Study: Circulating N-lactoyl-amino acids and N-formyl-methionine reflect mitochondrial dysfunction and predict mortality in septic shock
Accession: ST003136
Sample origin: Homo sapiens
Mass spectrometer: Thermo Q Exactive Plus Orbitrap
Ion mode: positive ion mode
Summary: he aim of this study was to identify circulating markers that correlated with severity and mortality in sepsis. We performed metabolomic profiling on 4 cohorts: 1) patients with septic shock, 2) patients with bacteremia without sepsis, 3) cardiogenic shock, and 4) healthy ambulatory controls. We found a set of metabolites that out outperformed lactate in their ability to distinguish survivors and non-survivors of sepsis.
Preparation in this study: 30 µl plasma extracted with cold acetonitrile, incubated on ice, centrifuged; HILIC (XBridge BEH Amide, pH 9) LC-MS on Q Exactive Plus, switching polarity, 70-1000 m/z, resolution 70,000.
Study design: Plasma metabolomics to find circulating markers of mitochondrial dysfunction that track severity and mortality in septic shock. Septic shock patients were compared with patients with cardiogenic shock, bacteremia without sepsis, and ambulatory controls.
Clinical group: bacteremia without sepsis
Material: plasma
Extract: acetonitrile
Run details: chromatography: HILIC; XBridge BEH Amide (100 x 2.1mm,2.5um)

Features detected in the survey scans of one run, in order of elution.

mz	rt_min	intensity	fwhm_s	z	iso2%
242.879	7.71	2.8e4	42	-	-
164.930	7.73	5.0e5	47	-	-
186.912	7.73	1.5e5	51	-	-
226.905	7.73	6.1e4	49	-	-
132.077	7.73	5.6e4	7	-	-
284.889	7.73	4.6e4	39	-	-
246.933	7.73	3.1e4	39	-	-
214.032	7.76	5.0e4	58	-	-
204.923	7.76	2.7e4	46	-	-
202.886	7.82	4.2e4	51	-	-
174.124	7.84	4.4e5	13	-	-
242.908	7.84	6.7e4	35	-	-
457.161	7.84	2.6e4	35	-	-
160.902	7.86	4.9e4	56	-	-
132.077	7.86	4.8e4	5	-	-
487.950	7.91	3.0e4	31	-	-
340.884	7.91	3.0e4	36	-	-
231.066	7.91	2.9e4	62	-	-
229.051	7.91	2.7e4	65	-	-
142.948	7.93	6.0e5	40	-	-
220.926	7.93	1.5e5	32	-	-
300.892	7.93	3.2e4	20	-	-
215.016	7.93	2.9e4	58	-	-
405.947	7.93	2.8e4	53	-	-
465.968	7.93	2.8e4	33	-	-
180.904	7.95	1.4e5	44	-	-
78.956	7.95	5.4e4	70	-	-
236.900	7.95	2.5e4	30	-	-
134.101	7.97	1.9e5	4	-	-
236.998	7.97	6.0e4	47	-	-
190.132	7.97	4.3e4	13	-	-
70.065	7.99	2.5e5	4	-	-
100.112	8.02	2.0e5	79	-	-
99.067	8.02	8.7e4	357	-	-
119.086	8.02	6.2e4	7	-	-
132.077	8.02	5.3e4	10	-	-
278.881	8.02	2.9e4	32	-	-
319.002	8.02	2.8e4	6	-	-
297.020	8.04	7.0e4	15	-	-
241.065	8.04	6.7e4	6	-	-
